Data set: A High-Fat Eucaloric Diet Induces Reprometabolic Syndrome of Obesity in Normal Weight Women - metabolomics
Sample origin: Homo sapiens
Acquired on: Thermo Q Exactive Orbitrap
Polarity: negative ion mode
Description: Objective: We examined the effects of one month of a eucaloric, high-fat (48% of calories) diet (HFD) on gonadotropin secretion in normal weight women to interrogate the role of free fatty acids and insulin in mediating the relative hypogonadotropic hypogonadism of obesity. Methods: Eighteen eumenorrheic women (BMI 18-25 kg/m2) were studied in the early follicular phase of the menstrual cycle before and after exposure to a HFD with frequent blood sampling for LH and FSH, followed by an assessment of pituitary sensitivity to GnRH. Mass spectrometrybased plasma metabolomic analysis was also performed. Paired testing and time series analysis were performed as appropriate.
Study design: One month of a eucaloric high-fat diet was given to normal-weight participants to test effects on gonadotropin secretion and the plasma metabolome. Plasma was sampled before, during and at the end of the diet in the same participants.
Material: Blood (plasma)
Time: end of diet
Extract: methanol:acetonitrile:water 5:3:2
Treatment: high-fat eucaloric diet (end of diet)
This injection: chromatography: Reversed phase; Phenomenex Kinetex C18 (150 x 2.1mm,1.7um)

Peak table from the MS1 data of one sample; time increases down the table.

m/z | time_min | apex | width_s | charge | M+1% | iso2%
127.039 | 1.81 | 9.7e4 | 20 | - | - | -
156.000 | 1.81 | 9.7e4 | 22 | - | - | -
303.200 | 1.81 | 6.5e4 | 2 | - | - | -
141.985 | 1.81 | 5.9e4 | 16 | - | - | -
266.116 | 1.81 | 5.8e4 | 3 | - | - | -
150.962 | 1.81 | 5.3e4 | 6 | - | - | -
189.058 | 1.81 | 4.3e4 | 4 | - | - | -
277.145 | 1.81 | 3.5e4 | 1 | - | - | -
137.071 | 1.81 | 3.4e4 | 4 | - | - | -
171.138 | 1.82 | 3.7e5 | 3 | 1 | 11 | -
101.059 | 1.82 | 2.4e5 | 26 | - | - | -
93.000 | 1.82 | 1.6e5 | 10 | - | - | -
481.281 | 1.82 | 1.1e5 | 3 | - | - | -
197.191 | 1.82 | 9.3e4 | 2 | - | - | -
158.118 | 1.82 | 4.3e4 | 3 | - | - | -
198.078 | 1.82 | 3.5e4 | 4 | - | - | -
87.007 | 1.82 | 2.7e5 | 19 | - | - | -
241.181 | 1.82 | 1.2e5 | 4 | - | - | -
116.923 | 1.82 | 9.4e4 | 6 | - | - | -
85.028 | 1.82 | 8.8e4 | 29 | - | - | -
217.062 | 1.82 | 7.1e4 | 2 | - | - | -
116.961 | 1.82 | 7.1e4 | 8 | - | - | -
348.001 | 1.82 | 6.4e4 | 8 | - | - | -
74.989 | 1.82 | 5.8e4 | 6 | - | - | -
193.090 | 1.82 | 5.4e4 | 4 | - | - | -
555.282 | 1.82 | 3.5e4 | 2 | - | - | -
128.034 | 1.83 | 2.3e5 | 22 | - | - | -
177.095 | 1.83 | 2.2e5 | 4 | - | - | -
91.002 | 1.83 | 2.0e5 | 21 | - | - | -
87.044 | 1.83 | 1.9e5 | 27 | - | - | -
237.116 | 1.83 | 1.7e5 | 4 | - | - | -
241.057 | 1.83 | 1.5e5 | 3 | - | - | -
243.197 | 1.83 | 1.2e5 | 3 | - | - | -
161.063 | 1.83 | 1.2e5 | 4 | - | - | -
190.050 | 1.83 | 1.0e5 | 2 | - | - | -
277.034 | 1.83 | 9.5e4 | 5 | - | - | -
287.063 | 1.83 | 5.8e4 | 2 | - | - | -
624.314 | 1.83 | 5.3e4 | 1 | - | - | -
125.060 | 1.83 | 4.3e4 | 3 | - | - | -
165.019 | 1.83 | 4.0e4 | 2 | - | - | -
225.186 | 1.83 | 3.7e4 | 2 | - | - | -
115.075 | 1.83 | 5.4e5 | 28 | - | - | -
375.053 | 1.83 | 2.4e5 | 5 | - | - | -
368.898 | 1.83 | 2.2e5 | 2 | - | - | -
366.901 | 1.83 | 2.1e5 | 2 | - | - | -
195.905 | 1.83 | 2.0e5 | 7 | - | - | -
118.917 | 1.83 | 1.3e5 | 5 | - | - | -
116.931 | 1.83 | 1.3e5 | 9 | - | - | -
103.039 | 1.83 | 1.0e5 | 32 | - | - | -
535.256 | 1.83 | 8.8e4 | 4 | - | - | -
156.998 | 1.83 | 7.2e4 | 18 | - | - | -
192.911 | 1.83 | 6.5e4 | 8 | - | - | -
225.222 | 1.83 | 6.4e4 | 3 | - | - | -
127.075 | 1.83 | 5.9e4 | 15 | - | - | -
211.206 | 1.83 | 5.4e4 | 2 | - | - | -
219.106 | 1.83 | 4.0e4 | 3 | - | - | -
434.991 | 1.84 | 1.3e5 | 4 | 1 | 40 | -
309.062 | 1.84 | 1.2e5 | 6 | - | - | -
116.931 | 1.84 | 8.7e4 | 4 | - | - | -
115.006 | 1.84 | 8.0e4 | 19 | - | - | -
256.847 | 1.84 | 5.0e4 | 4 | - | - | -
323.039 | 1.85 | 2.2e5 | 5 | - | - | -
353.032 | 1.85 | 2.2e5 | 4 | - | - | -
329.047 | 1.85 | 1.9e5 | 5 | - | - | -
163.079 | 1.85 | 1.7e5 | 4 | - | - | -
185.154 | 1.85 | 1.6e5 | 8 | - | - | -
355.029 | 1.85 | 1.2e5 | 3 | - | - | -
423.028 | 1.85 | 1.2e5 | 4 | - | - | -
380.051 | 1.85 | 1.2e5 | 4 | - | - | -
269.212 | 1.85 | 1.2e5 | 10 | - | - | -
114.935 | 1.85 | 1.0e5 | 12 | - | - | -
272.884 | 1.85 | 8.0e4 | 4 | - | - | -
337.055 | 1.85 | 7.7e4 | 5 | - | - | -
108.044 | 1.85 | 7.4e4 | 7 | - | - | -
389.015 | 1.85 | 7.3e4 | 4 | - | - | -
431.048 | 1.85 | 5.6e4 | 2 | - | - | -
337.001 | 1.85 | 4.8e4 | 3 | - | - | -
116.971 | 1.85 | 4.3e4 | 3 | - | - | -
175.079 | 1.85 | 4.7e5 | 5 | - | - | -
164.034 | 1.85 | 3.6e5 | 2 | - | - | -
223.101 | 1.85 | 3.6e5 | 4 | - | - | -
321.027 | 1.85 | 3.1e5 | 4 | - | - | -
115.039 | 1.85 | 2.9e5 | 24 | - | - | -
129.055 | 1.85 | 2.8e5 | 26 | - | - | -
155.082 | 1.85 | 1.0e5 | 3 | - | - | -
297.037 | 1.85 | 9.2e4 | 4 | - | - | -
209.004 | 1.85 | 9.0e4 | 10 | - | - | -
397.022 | 1.85 | 7.7e4 | 3 | - | - | -
262.059 | 1.85 | 6.8e4 | 4 | - | - | -
172.062 | 1.85 | 5.5e4 | 8 | - | - | -
313.239 | 1.85 | 5.3e4 | 2 | - | - | -
141.055 | 1.85 | 4.6e4 | 7 | - | - | -
108.005 | 1.85 | 4.3e4 | 4 | - | - | -
153.055 | 1.86 | 2.0e5 | 2 | - | - | -
436.989 | 1.86 | 1.8e5 | 4 | - | - | -
149.047 | 1.86 | 1.7e5 | 2 | - | - | -
416.981 | 1.86 | 8.8e4 | 3 | - | - | -
378.996 | 1.86 | 8.6e4 | 5 | - | - | -
255.196 | 1.86 | 8.4e4 | 7 | - | - | -
282.084 | 1.86 | 6.8e4 | 2 | - | - | -
608.358 | 1.86 | 5.1e4 | 3 | - | - | -
210.962 | 1.86 | 4.7e4 | 3 | - | - | -
567.350 | 1.86 | 4.2e4 | 2 | - | - | -
297.135 | 1.86 | 2.7e5 | 3 | - | - | -
353.071 | 1.86 | 2.0e5 | 4 | - | - | -
343.140 | 1.86 | 2.0e5 | 2 | - | - | -
99.924 | 1.86 | 1.8e5 | 12 | - | - | -
521.119 | 1.86 | 1.7e5 | 4 | 1 | 48 | -
357.156 | 1.86 | 1.4e5 | 2 | - | - | -
209.085 | 1.86 | 1.0e5 | 4 | - | - | -
100.003 | 1.86 | 9.9e4 | 22 | - | - | -
435.020 | 1.86 | 9.7e4 | 5 | - | - | -
269.070 | 1.86 | 7.6e4 | 3 | - | - | -
426.999 | 1.86 | 7.5e4 | 3 | - | - | -
391.027 | 1.86 | 6.8e4 | 6 | - | - | -
359.011 | 1.87 | 4.1e5 | 4 | 1 | 15 | -
381.048 | 1.87 | 3.9e5 | 4 | 1 | 16 | -
425.131 | 1.87 | 2.7e5 | 3 | 1 | 33 | -
357.014 | 1.87 | 2.1e5 | 6 | 1 | 35 | -
76.967 | 1.87 | 2.0e5 | 4 | - | - | -
383.007 | 1.87 | 2.0e5 | 4 | - | - | -
368.033 | 1.87 | 1.4e5 | 5 | - | - | -
174.055 | 1.87 | 1.3e5 | 4 | - | - | -
162.019 | 1.87 | 1.1e5 | 5 | - | - | -
482.262 | 1.87 | 9.8e4 | 3 | - | - | -
215.010 | 1.87 | 9.0e4 | 32 | - | - | -
249.116 | 1.87 | 8.6e4 | 4 | - | - | -
278.051 | 1.87 | 8.5e4 | 4 | - | - | -
489.147 | 1.87 | 8.3e4 | 3 | - | - | -
369.029 | 1.87 | 8.3e4 | 5 | - | - | -
263.132 | 1.87 | 8.2e4 | 5 | - | - | -
343.995 | 1.87 | 8.2e4 | 11 | - | - | -
223.046 | 1.87 | 8.1e4 | 4 | - | - | -
397.077 | 1.87 | 8.1e4 | 3 | - | - | -
278.054 | 1.87 | 7.0e4 | 2 | - | - | -
450.994 | 1.87 | 6.2e4 | 3 | - | - | -
223.020 | 1.87 | 6.1e4 | 2 | - | - | -
399.004 | 1.87 | 6.1e4 | 2 | - | - | -
563.075 | 1.87 | 5.7e4 | 3 | - | - | -
445.009 | 1.87 | 5.7e4 | 2 | - | - | -
77.968 | 1.87 | 4.5e4 | 3 | - | - | -
152.967 | 1.87 | 2.9e5 | 4 | - | - | -
276.054 | 1.87 | 2.8e5 | 4 | - | - | -
215.165 | 1.87 | 2.7e5 | 4 | - | - | -
505.233 | 1.87 | 2.2e5 | 2 | - | - | -
71.271 | 1.87 | 1.6e5 | 4 | - | - | -
360.066 | 1.87 | 1.4e5 | 6 | - | - | -
243.071 | 1.87 | 1.3e5 | 4 | - | - | -
74.775 | 1.87 | 1.3e5 | 4 | - | - | -
324.094 | 1.87 | 1.1e5 | 5 | - | - | -
135.044 | 1.87 | 1.0e5 | 6 | - | - | -
279.049 | 1.87 | 9.4e4 | 4 | - | - | -
105.018 | 1.87 | 8.1e4 | 27 | - | - | -
65.141 | 1.87 | 7.7e4 | 4 | - | - | -
66.643 | 1.87 | 6.3e4 | 3 | - | - | -
136.990 | 1.87 | 6.0e4 | 18 | - | - | -
198.931 | 1.87 | 6.0e4 | 6 | - | - | -
289.077 | 1.87 | 5.5e4 | 3 | - | - | -
389.237 | 1.87 | 5.5e4 | 6 | - | - | -
511.130 | 1.87 | 5.2e4 | 2 | - | - | -
461.153 | 1.87 | 4.2e4 | 2 | - | - | -
281.089 | 1.88 | 3.6e5 | 4 | - | - | -
222.066 | 1.88 | 2.2e5 | 4 | - | - | -
780.417 | 1.88 | 2.1e5 | 3 | - | - | -
381.103 | 1.88 | 1.8e5 | 4 | - | - | -
537.238 | 1.88 | 1.3e5 | 2 | - | - | -
389.068 | 1.88 | 1.2e5 | 6 | - | - | -
369.045 | 1.88 | 1.2e5 | 4 | - | - | -
517.270 | 1.88 | 1.2e5 | 2 | - | - | -
268.072 | 1.88 | 1.1e5 | 4 | - | - | -
383.061 | 1.88 | 1.1e5 | 4 | - | - | -
315.182 | 1.88 | 1.1e5 | 4 | - | - | -
219.041 | 1.88 | 1.0e5 | 1 | - | - | -
571.096 | 1.88 | 9.0e4 | 3 | - | - | -
383.193 | 1.88 | 8.8e4 | 2 | - | - | -
263.056 | 1.88 | 7.5e4 | 5 | - | - | -
734.412 | 1.88 | 7.5e4 | 4 | - | - | -
99.044 | 1.88 | 5.6e4 | 19 | - | - | -
327.094 | 1.88 | 4.9e4 | 5 | - | - | -
367.087 | 1.88 | 2.0e5 | 5 | - | - | -
134.957 | 1.88 | 1.9e5 | 4 | - | - | -
243.078 | 1.88 | 1.0e5 | 4 | - | - | -
282.084 | 1.88 | 9.2e4 | 2 | - | - | -
268.113 | 1.88 | 9.1e4 | 4 | - | - | -
122.974 | 1.88 | 7.3e4 | 11 | - | - | -
222.134 | 1.88 | 6.5e4 | 6 | - | - | -
80.024 | 1.88 | 6.1e4 | 10 | - | - | -
329.234 | 1.88 | 5.3e4 | 8 | - | - | -
378.242 | 1.88 | 5.1e4 | 8 | - | - | -
361.063 | 1.89 | 6.7e4 | 7 | - | - | -
183.012 | 1.89 | 6.3e4 | 5 | - | - | -
131.070 | 1.89 | 6.0e4 | 24 | - | - | -
303.093 | 1.89 | 6.0e4 | 4 | - | - | -
254.151 | 1.89 | 5.6e4 | 2 | - | - | -
98.043 | 1.89 | 5.4e4 | 7 | - | - | -
211.025 | 1.89 | 5.1e4 | 4 | - | - | -
73.028 | 1.89 | 2.7e5 | 36 | - | - | -
248.080 | 1.89 | 2.5e5 | 3 | 2 | 28 | -
118.931 | 1.89 | 2.3e5 | 12 | - | - | -
619.290 | 1.89 | 2.2e5 | 2 | - | - | -
